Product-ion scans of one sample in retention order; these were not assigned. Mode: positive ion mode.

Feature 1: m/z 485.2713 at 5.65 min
104.1068 / 21
109.0990 / 3
125.0009 / 7
135.1150 / 3
184.0746 / 100
185.0749 / 14
195.1009 / 4
203.1238 / 4
211.0931 / 13
225.1098 / 18
227.1295 / 5
229.1484 / 9
243.1604 / 5
267.1266 / 5
281.1379 / 10
283.1536 / 11
284.1586 / 3
297.1633 / 6
299.2621 / 4
482.3326 / 5
483.2580 / 4
485.2705 / 59

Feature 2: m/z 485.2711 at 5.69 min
104.1043 / 7
107.0884 / 3
125.0033 / 3
184.0752 / 47
185.0514 / 3
185.0871 / 4
193.0736 / 3
195.0903 / 3
211.0832 / 5
211.1012 / 4
227.1262 / 3
281.1162 / 3
281.1366 / 3
297.1499 / 4
299.2708 / 3
318.0963 / 3
453.2377 / 5
482.2876 / 4
483.2354 / 5
483.2964 / 6
483.3372 / 3
485.2713 / 100

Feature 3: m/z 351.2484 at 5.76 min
121.1053 / 39
123.0864 / 32
131.0828 / 36
133.1050 / 33
135.1269 / 32
137.1322 / 28
145.0653 / 50
149.0983 / 49
160.0744 / 31
161.0939 / 32
171.0524 / 28
171.1636 / 27
184.0638 / 33
185.0939 / 32
189.1285 / 40
189.1670 / 37
196.1167 / 29
271.1593 / 28
289.1669 / 28
349.1354 / 39
349.1984 / 75
349.2339 / 100

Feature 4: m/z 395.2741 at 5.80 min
143.0726 / 1
153.1268 / 1
165.1513 / 1
175.1517 / 1
179.0811 / 1
191.0757 / 1
235.0879 / 1
249.1844 / 1
270.1537 / 1
319.2643 / 2
329.2391 / 2
331.2134 / 1
347.2150 / 2
356.2306 / 1
363.2187 / 3
365.2336 / 1
379.2417 / 6
380.2391 / 2
393.2174 / 4
393.2735 / 2
393.3482 / 1
395.2733 / 100

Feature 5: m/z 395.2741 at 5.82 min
117.0743 / 3
127.0729 / 3
143.0809 / 3
147.0760 / 3
163.0889 / 4
173.1003 / 3
173.1279 / 4
175.1163 / 4
186.1020 / 5
235.1322 / 4
251.1933 / 4
298.1462 / 3
325.2454 / 5
330.1968 / 3
347.2222 / 4
363.2127 / 7
377.2015 / 3
379.2511 / 18
393.1693 / 4
393.2227 / 13
393.2640 / 8
395.2728 / 100

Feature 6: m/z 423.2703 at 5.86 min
107.0843 / 6
124.9830 / 5
135.0818 / 7
143.0383 / 5
160.1026 / 6
176.0544 / 7
183.1020 / 6
201.0642 / 5
205.1331 / 6
209.1278 / 7
247.1653 / 6
269.1392 / 19
271.1967 / 9
280.2207 / 7
334.2753 / 15
355.2829 / 7
393.2239 / 9
407.2227 / 13
421.2010 / 13
421.2615 / 21
421.2979 / 7
423.2693 / 100

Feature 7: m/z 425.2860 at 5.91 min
109.1064 / 1
119.0878 / 1
121.1035 / 1
135.1074 / 1
147.1152 / 1
185.0990 / 1
199.0630 / 1
221.1265 / 1
269.1505 / 1
291.2041 / 1
334.2774 / 1
355.2806 / 1
356.3030 / 1
361.2546 / 1
375.1978 / 1
393.2643 / 1
406.1739 / 1
407.2378 / 1
409.1619 / 1
423.1976 / 1
423.2685 / 6
425.2848 / 100

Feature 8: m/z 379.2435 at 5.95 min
133.0956 / 1
169.1093 / 1
191.1068 / 1
193.1292 / 1
194.1293 / 1
209.1150 / 7
210.1167 / 1
231.1370 / 1
244.0657 / 1
247.1323 / 3
263.0793 / 1
263.1263 / 2
278.1088 / 1
278.1491 / 3
279.1558 / 18
280.1594 / 3
311.1448 / 1
349.2437 / 1
360.2038 / 1
363.2585 / 1
377.2194 / 1
379.2436 / 100

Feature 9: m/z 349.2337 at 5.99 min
97.0595 / 4
107.0763 / 4
133.0624 / 4
149.0153 / 5
159.0797 / 4
161.0623 / 4
189.1205 / 4
192.0556 / 4
197.0921 / 4
232.1400 / 6
236.1179 / 5
304.2382 / 5
330.0934 / 5
331.2419 / 4
334.9948 / 4
347.2152 / 13
349.2314 / 100

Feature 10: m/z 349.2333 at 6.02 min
95.0909 / 4
97.0606 / 3
111.0836 / 5
131.0683 / 5
156.0900 / 4
171.0572 / 3
179.1124 / 4
182.1204 / 4
184.0777 / 3
193.1012 / 5
203.1485 / 5
221.1541 / 3
273.2268 / 7
285.1100 / 4
301.2065 / 4
318.2130 / 7
331.1812 / 4
347.2255 / 6
349.2324 / 100

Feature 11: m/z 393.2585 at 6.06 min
107.0905 / 1
121.1002 / 2
133.0467 / 1
135.1264 / 1
143.0898 / 1
149.0232 / 1
171.1207 / 1
178.1277 / 1
183.1195 / 2
184.0743 / 1
201.1210 / 1
230.1367 / 1
234.1371 / 1
241.1516 / 2
265.1772 / 1
270.0699 / 1
319.2267 / 1
331.1376 / 1
360.1822 / 2
381.6903 / 1
391.2240 / 2
393.2574 / 100

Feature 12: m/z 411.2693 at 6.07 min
97.1013 / 3
109.1027 / 3
131.0535 / 2
151.1170 / 2
184.0777 / 4
209.1140 / 4
213.0305 / 2
224.2320 / 2
254.1736 / 3
265.1345 / 2
281.1393 / 4
283.1502 / 6
310.2897 / 2
349.2314 / 2
351.2143 / 2
379.1768 / 2
393.2540 / 12
394.2549 / 2
395.2700 / 4
409.2206 / 6
409.2570 / 10
411.2696 / 100

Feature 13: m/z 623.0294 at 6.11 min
227.1232 / 3
351.2541 / 3
393.9612 / 4
413.9561 / 5
415.9642 / 6
455.9819 / 7
475.9861 / 6
477.9903 / 19
478.9880 / 3
539.8924 / 4
540.0032 / 36
541.0057 / 5
558.0162 / 17
620.3580 / 4
621.3592 / 11
623.0293 / 100

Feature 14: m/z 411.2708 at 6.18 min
103.0320 / 4
109.0993 / 3
125.0860 / 4
129.0669 / 3
169.0915 / 4
184.0679 / 6
197.1446 / 4
203.1777 / 4
209.1174 / 4
215.1225 / 4
225.1518 / 4
237.1477 / 4
248.1653 / 4
277.1505 / 7
290.2210 / 5
337.2115 / 4
343.2158 / 6
345.2234 / 4
393.2440 / 8
409.1613 / 8
409.2532 / 68
411.2698 / 100

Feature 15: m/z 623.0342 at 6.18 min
321.2426 / 6
323.1954 / 4
393.9739 / 4
415.9746 / 5
455.9875 / 7
475.9979 / 5
477.9917 / 11
540.0024 / 47
541.0107 / 5
558.0110 / 13
621.3069 / 5
621.3577 / 15
623.0290 / 100

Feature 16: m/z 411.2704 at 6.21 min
105.0731 / 9
135.0813 / 5
149.0972 / 8
182.1078 / 6
184.0746 / 6
199.1185 / 6
225.1386 / 6
250.1336 / 6
253.1998 / 7
261.0975 / 7
280.1342 / 5
331.1802 / 5
343.2021 / 8
345.2066 / 10
346.0576 / 6
377.2293 / 7
379.2883 / 7
381.2228 / 6
393.2436 / 9
409.2190 / 32
409.2544 / 92
411.2703 / 100

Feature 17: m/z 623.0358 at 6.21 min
321.2351 / 7
351.9670 / 4
393.9704 / 4
415.9763 / 5
455.9837 / 6
475.9889 / 4
477.9881 / 16
540.0049 / 47
558.0149 / 16
605.3574 / 5
621.3631 / 14
623.0330 / 100

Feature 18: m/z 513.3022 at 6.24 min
104.1024 / 17
107.0882 / 10
123.1183 / 5
124.9984 / 7
125.0959 / 6
153.1293 / 6
179.1158 / 7
184.0732 / 100
185.0841 / 9
227.1268 / 11
239.1238 / 6
241.1412 / 6
245.1342 / 8
253.1367 / 9
337.2603 / 7
379.2318 / 9
481.2770 / 7
492.3270 / 6
510.3455 / 6
511.2169 / 6
511.2977 / 30
513.2998 / 95

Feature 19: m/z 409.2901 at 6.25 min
107.0534 / 8
131.0883 / 10
133.1019 / 9
147.1161 / 8
184.0682 / 9
209.1181 / 15
209.1504 / 8
238.1794 / 9
283.1035 / 9
293.1391 / 13
310.2621 / 9
318.2107 / 11
343.2286 / 16
348.2260 / 13
377.2280 / 19
379.2117 / 21
379.2472 / 23
393.2331 / 16
393.2626 / 20
407.2441 / 17
407.2776 / 19
409.2888 / 100

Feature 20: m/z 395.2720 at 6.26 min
102.1011 / 10
131.0889 / 7
137.0460 / 8
184.0682 / 8
206.1029 / 9
211.0735 / 7
330.1661 / 8
338.2141 / 9
361.1877 / 14
363.2035 / 7
379.2179 / 9
393.2594 / 100

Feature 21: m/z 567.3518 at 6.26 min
125.0961 / 2
133.1026 / 3
139.1113 / 3
171.1031 / 2
184.0692 / 3
225.1086 / 2
267.1238 / 3
281.1366 / 4
309.2068 / 4
313.2793 / 3
323.2130 / 5
324.2208 / 3
349.2218 / 4
365.2330 / 2
367.2408 / 2
367.2596 / 3
379.2449 / 7
511.2870 / 2
564.3807 / 4
565.2212 / 3
565.3301 / 24
567.3472 / 100

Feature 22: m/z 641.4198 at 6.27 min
95.0842 / 7
184.0773 / 10
227.1331 / 5
241.1490 / 7
284.1265 / 6
313.1254 / 5
317.2070 / 11
343.2206 / 38
344.2070 / 8
349.2248 / 8
351.2556 / 5
353.2654 / 8
367.2155 / 6
367.2429 / 8
423.2757 / 14
611.3356 / 6
623.3695 / 10
624.3798 / 5
638.3701 / 11
639.2897 / 12
639.3804 / 33
641.4164 / 100

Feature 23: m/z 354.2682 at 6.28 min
97.1031 / 18
99.0811 / 18
105.0590 / 16
119.0562 / 17
121.1002 / 18
122.0476 / 14
125.0978 / 15
133.0693 / 30
133.1032 / 16
137.0945 / 16
149.1299 / 27
151.0717 / 15
151.1173 / 19
161.0997 / 18
184.0766 / 29
208.1615 / 17
233.1200 / 13
239.0709 / 14
258.1671 / 15
351.2450 / 25
352.1856 / 24
352.2510 / 100

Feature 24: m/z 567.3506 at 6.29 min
135.1126 / 3
145.0965 / 3
177.0984 / 5
209.1185 / 6
217.1565 / 4
223.1396 / 4
253.0972 / 3
259.1504 / 7
281.1037 / 3
287.1275 / 3
311.2040 / 3
323.2160 / 6
349.2388 / 4
351.2338 / 4
365.2267 / 5
367.2118 / 3
409.2582 / 3
467.2596 / 3
535.2894 / 3
564.3512 / 4
565.3273 / 23
567.3471 / 100

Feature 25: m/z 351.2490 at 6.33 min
109.1001 / 4
125.0913 / 2
162.0944 / 3
164.1101 / 3
177.1231 / 2
184.0746 / 5
185.0735 / 2
189.1004 / 2
190.0980 / 2
190.1227 / 2
206.1194 / 2
209.1184 / 2
229.8769 / 2
240.1304 / 2
243.0868 / 2
245.2313 / 2
261.0973 / 3
290.1902 / 2
317.2025 / 2
349.1766 / 3
349.2349 / 24
351.2485 / 100

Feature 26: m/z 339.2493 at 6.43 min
125.0592 / 4
128.1463 / 4
133.0770 / 4
135.1185 / 6
137.0576 / 6
141.1240 / 4
147.0875 / 4
162.0710 / 4
164.0664 / 4
167.0249 / 4
177.1236 / 4
180.1366 / 4
184.0782 / 6
195.0586 / 4
218.0411 / 4
232.1697 / 4
261.2377 / 4
277.1319 / 4
307.1781 / 4
315.1816 / 4
337.2321 / 6
339.2471 / 100

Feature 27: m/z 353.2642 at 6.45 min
107.0813 / 3
121.1054 / 3
137.0987 / 3
171.1201 / 2
184.0746 / 3
189.1313 / 2
209.1136 / 9
223.1263 / 12
237.1491 / 3
295.1830 / 2
306.1345 / 2
351.1852 / 10
351.2474 / 100
353.2637 / 93

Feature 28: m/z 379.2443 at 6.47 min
95.0716 / 3
117.0504 / 3
152.0688 / 3
167.0978 / 3
184.0805 / 6
208.1028 / 3
211.0979 / 4
218.1765 / 3
233.1516 / 3
275.1411 / 3
280.2318 / 3
303.1967 / 3
313.2780 / 3
341.2217 / 4
346.2310 / 3
347.2169 / 5
372.2053 / 3
377.2263 / 81
379.2447 / 100

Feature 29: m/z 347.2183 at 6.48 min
97.0947 / 6
107.0852 / 4
109.1088 / 4
123.1158 / 7
133.0990 / 5
135.1205 / 4
141.1319 / 4
146.0708 / 4
148.0974 / 3
163.1003 / 5
165.1612 / 4
195.0923 / 4
199.9270 / 4
250.2515 / 4
253.1901 / 5
345.2632 / 4
347.2187 / 100

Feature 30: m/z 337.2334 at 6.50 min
95.0716 / 1
95.0865 / 2
99.0782 / 1
131.0022 / 2
132.0063 / 1
135.1122 / 1
140.1197 / 1
149.0138 / 2
155.1499 / 1
166.0658 / 1
177.1373 / 1
191.0168 / 2
191.1710 / 1
200.1564 / 1
218.1976 / 2
233.0688 / 2
245.0827 / 1
247.0797 / 2
276.1905 / 2
337.2321 / 100

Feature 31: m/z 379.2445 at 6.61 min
131.0555 / 3
132.9790 / 3
217.1445 / 3
228.1406 / 3
239.1231 / 3
248.1292 / 4
250.1505 / 3
272.1595 / 3
346.2151 / 4
346.2440 / 3
347.2193 / 11
348.2206 / 4
377.2320 / 12
379.2426 / 100

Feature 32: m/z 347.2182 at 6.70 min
134.0966 / 10
149.0092 / 11
155.0367 / 11
164.9854 / 10
167.0703 / 11
209.0473 / 11
288.1921 / 12
299.1965 / 11
311.1826 / 13
329.2012 / 10
345.2095 / 28
347.2194 / 100

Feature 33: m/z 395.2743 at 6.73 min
107.0805 / 5
119.0881 / 6
124.9923 / 5
152.0655 / 5
173.0972 / 5
182.1235 / 4
192.1369 / 5
209.1179 / 5
210.1187 / 7
221.1145 / 8
225.1092 / 26
226.1191 / 7
233.1729 / 5
234.1148 / 5
277.1412 / 9
358.2752 / 5
366.2561 / 5
393.2181 / 13
393.2624 / 8
395.2784 / 100

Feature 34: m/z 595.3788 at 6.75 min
125.0976 / 1
135.1140 / 1
225.1080 / 4
239.0869 / 1
265.1481 / 1
267.1573 / 1
281.1302 / 1
285.1246 / 1
306.2074 / 2
309.2375 / 2
337.2322 / 2
339.2448 / 2
351.2469 / 10
393.2553 / 1
395.2793 / 4
407.2263 / 1
407.2788 / 3
563.3608 / 2
575.3650 / 1
592.3752 / 3
593.3633 / 24
595.3806 / 100

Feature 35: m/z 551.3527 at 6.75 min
95.0764 / 2
139.0797 / 1
184.0769 / 2
211.0997 / 2
225.1113 / 25
227.1251 / 2
253.1025 / 1
281.1342 / 9
282.1351 / 2
293.2059 / 3
294.2091 / 1
309.2440 / 3
321.2404 / 2
337.2716 / 2
349.2344 / 10
350.2381 / 2
351.2437 / 3
377.2673 / 3
407.2747 / 3
533.3472 / 3
549.3477 / 7
551.3542 / 100

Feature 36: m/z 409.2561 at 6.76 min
107.0768 / 3
109.0993 / 4
131.0636 / 3
153.0622 / 4
171.1390 / 16
172.1389 / 5
184.0590 / 4
195.1004 / 4
223.1357 / 3
239.1225 / 10
249.1717 / 3
251.1296 / 3
280.1528 / 4
307.0850 / 3
335.2179 / 4
343.2201 / 6
346.1969 / 3
375.2028 / 4
377.2383 / 8
379.2591 / 8
407.2668 / 14
409.2556 / 100

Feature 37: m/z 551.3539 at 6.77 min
109.0963 / 2
173.1223 / 2
184.0728 / 3
197.0834 / 4
203.1236 / 2
209.1126 / 2
225.1124 / 14
226.1131 / 4
227.1218 / 2
259.1611 / 2
281.1400 / 9
293.2117 / 5
309.2504 / 3
321.2412 / 2
349.1757 / 2
349.2376 / 12
350.2391 / 3
351.2285 / 2
377.2445 / 3
377.2666 / 3
549.3373 / 8
551.3530 / 100

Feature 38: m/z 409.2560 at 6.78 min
119.0886 / 10
129.0661 / 6
137.0633 / 13
169.0301 / 8
171.1364 / 15
182.0623 / 6
184.0739 / 8
190.9602 / 7
198.1627 / 7
221.1074 / 8
222.0975 / 6
237.0889 / 6
251.1219 / 6
267.1134 / 7
279.1379 / 8
285.1689 / 6
311.2671 / 7
323.1214 / 7
346.1923 / 6
377.2324 / 11
407.2619 / 26
409.2578 / 100

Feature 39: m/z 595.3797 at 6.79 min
209.1131 / 3
225.1115 / 6
227.1280 / 2
266.1507 / 3
309.2016 / 2
323.1508 / 3
337.2393 / 3
339.2464 / 3
351.2461 / 5
393.2575 / 5
395.2598 / 2
396.3056 / 2
407.2695 / 3
407.2989 / 3
441.2379 / 3
453.2362 / 3
467.2622 / 3
563.3627 / 2
592.3259 / 3
592.3627 / 3
593.3688 / 36
595.3832 / 100

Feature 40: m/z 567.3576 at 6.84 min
121.1007 / 2
147.1176 / 3
151.1132 / 2
155.0672 / 2
158.9640 / 3
173.1095 / 3
184.0712 / 3
211.0893 / 3
227.1315 / 4
234.1616 / 2
283.1553 / 2
289.1588 / 2
293.2013 / 4
337.2666 / 2
351.2343 / 8
352.2549 / 3
353.2503 / 3
407.2703 / 7
408.2679 / 2
564.3607 / 7
565.3670 / 20
567.3522 / 100

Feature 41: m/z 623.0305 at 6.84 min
274.9350 / 5
289.9412 / 8
290.2159 / 5
309.9584 / 5
329.9546 / 6
331.9539 / 13
351.9610 / 10
354.9437 / 5
393.9682 / 17
413.9716 / 15
415.9664 / 14
455.9849 / 21
475.9976 / 22
477.9929 / 39
540.0051 / 100
541.0112 / 8
558.0151 / 22
620.3854 / 8
620.4786 / 12
621.2960 / 6
621.3676 / 22
623.0328 / 83

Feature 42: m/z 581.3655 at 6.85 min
109.1025 / 2
125.0978 / 2
189.1095 / 2
203.1321 / 1
225.1125 / 4
227.1238 / 2
259.1570 / 3
271.1109 / 2
281.1389 / 8
323.2177 / 22
324.2235 / 5
325.2157 / 2
337.2333 / 2
379.2439 / 10
380.2428 / 2
380.2603 / 2
407.2737 / 1
519.3585 / 2
551.3555 / 1
579.3431 / 7
579.3798 / 8
581.3671 / 100

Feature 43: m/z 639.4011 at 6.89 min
135.1144 / 4
184.0782 / 4
225.1136 / 4
253.0963 / 4
259.1530 / 5
309.2422 / 5
311.1470 / 11
311.2529 / 4
313.2675 / 6
331.2277 / 4
351.2530 / 10
353.2566 / 8
365.2209 / 4
397.2646 / 4
407.2896 / 8
437.2751 / 5
581.3724 / 4
636.3890 / 7
636.4371 / 3
637.2811 / 3
637.3918 / 56
639.4037 / 100

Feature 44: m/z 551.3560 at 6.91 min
109.1011 / 4
137.0943 / 3
139.1154 / 3
184.0757 / 7
197.0820 / 5
217.1444 / 3
225.1109 / 11
239.0891 / 3
241.0689 / 3
253.1160 / 5
259.1282 / 2
269.1794 / 2
281.1296 / 3
291.1949 / 14
292.2022 / 3
338.2713 / 2
347.2161 / 9
349.2353 / 4
377.2528 / 2
519.3245 / 2
549.3390 / 35
551.3563 / 100

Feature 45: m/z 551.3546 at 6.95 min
104.1097 / 12
125.0969 / 4
135.1178 / 6
153.1276 / 4
184.0744 / 37
225.1016 / 8
226.1172 / 4
227.1293 / 4
239.0895 / 6
253.1506 / 5
255.1683 / 7
259.1519 / 6
281.1362 / 8
291.1960 / 18
292.1892 / 4
313.2766 / 4
337.2700 / 5
347.1808 / 5
347.2186 / 14
549.2543 / 15
549.3405 / 100
551.3546 / 90

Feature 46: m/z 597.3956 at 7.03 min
97.1035 / 2
135.1186 / 3
181.0914 / 2
227.1268 / 2
285.1339 / 2
297.1679 / 3
323.2182 / 11
324.2183 / 4
337.2224 / 5
339.2385 / 3
351.2466 / 6
353.2660 / 4
367.2861 / 3
379.2452 / 4
393.2381 / 3
407.2672 / 2
409.2795 / 2
565.3640 / 3
594.3666 / 6
594.4091 / 3
595.3850 / 30
597.3953 / 100

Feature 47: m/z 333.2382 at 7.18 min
95.0681 / 4
95.0890 / 5
109.0986 / 14
111.1195 / 8
133.1020 / 4
151.1455 / 4
219.1731 / 4
239.2300 / 4
274.2218 / 18
304.1794 / 4
313.2711 / 9
331.3449 / 5
333.2336 / 100

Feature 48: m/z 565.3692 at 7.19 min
105.0702 / 5
121.0991 / 3
133.0991 / 4
135.0808 / 4
137.0962 / 3
158.9633 / 3
211.0704 / 3
211.0947 / 3
217.0838 / 3
225.1110 / 3
251.1217 / 3
253.1072 / 3
267.1223 / 8
269.1322 / 5
313.2820 / 7
319.2231 / 18
320.2277 / 3
375.2456 / 9
376.2502 / 7
530.3253 / 3
563.3563 / 66
565.3641 / 100

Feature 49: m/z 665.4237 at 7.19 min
225.1141 / 5
279.1236 / 5
281.1026 / 4
333.2389 / 100
334.2409 / 18
335.1378 / 4
335.2566 / 21
337.1651 / 6
337.2456 / 3
351.2479 / 7
352.2582 / 4
353.2657 / 7
365.2672 / 17
366.2729 / 4
388.2021 / 4
465.2480 / 13
595.3776 / 4
662.4336 / 6
662.4929 / 4
663.4130 / 35
663.4751 / 19
665.4176 / 83

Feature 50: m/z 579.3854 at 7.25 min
123.0738 / 1
125.0966 / 1
203.1272 / 1
225.1097 / 6
226.1161 / 1
241.1339 / 1
259.1463 / 1
267.1216 / 1
281.1326 / 5
282.1400 / 1
283.1511 / 1
313.2787 / 1
321.2374 / 3
323.1434 / 1
333.2281 / 1
337.2721 / 2
377.2648 / 3
521.3720 / 1
549.3411 / 1
561.3651 / 1
577.3723 / 5
579.3847 / 100

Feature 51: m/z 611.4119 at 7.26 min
225.1071 / 3
281.1311 / 4
333.2402 / 11
334.2410 / 2
351.2466 / 17
352.2558 / 5
353.2664 / 5
407.2764 / 10
408.2839 / 2
409.2881 / 3
608.3792 / 2
609.2261 / 2
609.3951 / 79
611.4106 / 100

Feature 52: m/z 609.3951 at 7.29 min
111.1200 / 1
125.0950 / 1
184.0734 / 1
189.1156 / 1
203.1304 / 1
209.1192 / 1
221.1225 / 1
225.1111 / 3
259.1529 / 2
281.1362 / 3
333.2395 / 2
351.2486 / 19
352.2511 / 4
353.2552 / 2
407.2793 / 11
408.2812 / 2
409.2773 / 1
579.3584 / 1
606.3799 / 1
606.4080 / 1
607.3780 / 6
609.3954 / 100

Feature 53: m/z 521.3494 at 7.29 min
95.0803 / 26
97.1056 / 25
105.0782 / 28
111.0420 / 16
119.0867 / 15
125.0950 / 43
137.0623 / 16
153.0950 / 20
166.0406 / 14
175.1495 / 18
184.0692 / 39
203.1096 / 17
209.0452 / 31
211.0974 / 100
225.0702 / 18
267.1162 / 26
311.2468 / 33
313.2812 / 26
331.2337 / 19
333.2189 / 23
333.2404 / 24
519.3292 / 96

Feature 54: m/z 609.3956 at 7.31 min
184.0750 / 1
189.1167 / 1
203.1295 / 1
225.1111 / 2
259.1519 / 1
281.1359 / 2
297.1227 / 1
351.1837 / 1
351.2484 / 14
352.2524 / 3
353.2631 / 1
407.2759 / 6
408.2783 / 2
409.2411 / 1
409.2903 / 1
547.3535 / 1
575.3578 / 1
577.3688 / 1
607.3806 / 5
609.3947 / 100

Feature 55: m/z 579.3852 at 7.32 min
107.0863 / 2
181.1245 / 2
189.1067 / 2
225.1088 / 6
229.1232 / 2
267.1148 / 4
270.1048 / 2
281.0878 / 2
281.1338 / 6
283.1433 / 2
291.1870 / 3
292.1960 / 2
319.2228 / 13
320.2153 / 2
333.2332 / 2
337.2702 / 3
375.1801 / 2
375.2486 / 9
376.2537 / 3
377.2722 / 2
577.3709 / 42
579.3854 / 100

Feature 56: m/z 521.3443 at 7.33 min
121.0660 / 3
125.0904 / 3
165.1242 / 2
168.1396 / 2
172.1363 / 2
177.9860 / 2
184.0698 / 7
207.2166 / 2
209.0753 / 4
211.0888 / 6
212.1033 / 2
225.1135 / 2
238.1356 / 2
251.2177 / 2
267.1329 / 2
311.2579 / 3
313.2597 / 2
321.1833 / 2
420.2691 / 2
518.3283 / 2
519.3265 / 24
521.3425 / 100

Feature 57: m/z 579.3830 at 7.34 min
95.0856 / 3
135.1172 / 2
189.1104 / 3
203.1319 / 3
225.1093 / 12
259.1526 / 3
267.1190 / 2
281.1316 / 7
291.1940 / 3
297.1685 / 2
313.2672 / 2
319.1605 / 2
319.2204 / 27
320.2262 / 7
375.1715 / 2
375.2507 / 16
376.2548 / 6
377.2740 / 2
543.3236 / 2
547.3599 / 3
577.3670 / 79
579.3826 / 100

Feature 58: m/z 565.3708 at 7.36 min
109.0962 / 8
133.0981 / 8
184.0796 / 7
195.0026 / 9
203.0771 / 7
209.1183 / 23
225.1068 / 37
241.1475 / 9
255.1189 / 14
265.1044 / 8
267.1126 / 10
271.1143 / 49
293.2073 / 11
297.1630 / 11
311.2520 / 6
313.2654 / 7
354.2330 / 7
363.2567 / 29
364.2476 / 12
377.2638 / 6
563.3530 / 68
565.3712 / 100

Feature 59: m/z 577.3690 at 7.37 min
184.0767 / 1
189.1073 / 2
203.1287 / 2
225.1093 / 8
229.1354 / 1
259.1509 / 2
267.0956 / 1
267.1226 / 1
269.0944 / 1
281.1032 / 3
281.1379 / 7
283.1490 / 2
313.2660 / 1
319.1681 / 2
319.2272 / 18
320.2294 / 3
375.2502 / 14
376.2452 / 2
377.2587 / 1
547.3660 / 1
575.3621 / 4
577.3691 / 100

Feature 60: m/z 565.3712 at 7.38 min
184.0731 / 7
195.0012 / 11
206.1183 / 8
207.1109 / 5
211.0938 / 7
225.0265 / 6
225.0763 / 6
225.1080 / 19
267.1241 / 11
269.0880 / 6
271.1210 / 25
283.1219 / 6
295.1499 / 14
311.1092 / 5
313.2826 / 6
321.2407 / 6
363.2382 / 16
364.2465 / 7
377.2433 / 7
377.2742 / 8
563.3492 / 65
565.3724 / 100

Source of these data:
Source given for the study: animalia
Instrument: maXis
Preparation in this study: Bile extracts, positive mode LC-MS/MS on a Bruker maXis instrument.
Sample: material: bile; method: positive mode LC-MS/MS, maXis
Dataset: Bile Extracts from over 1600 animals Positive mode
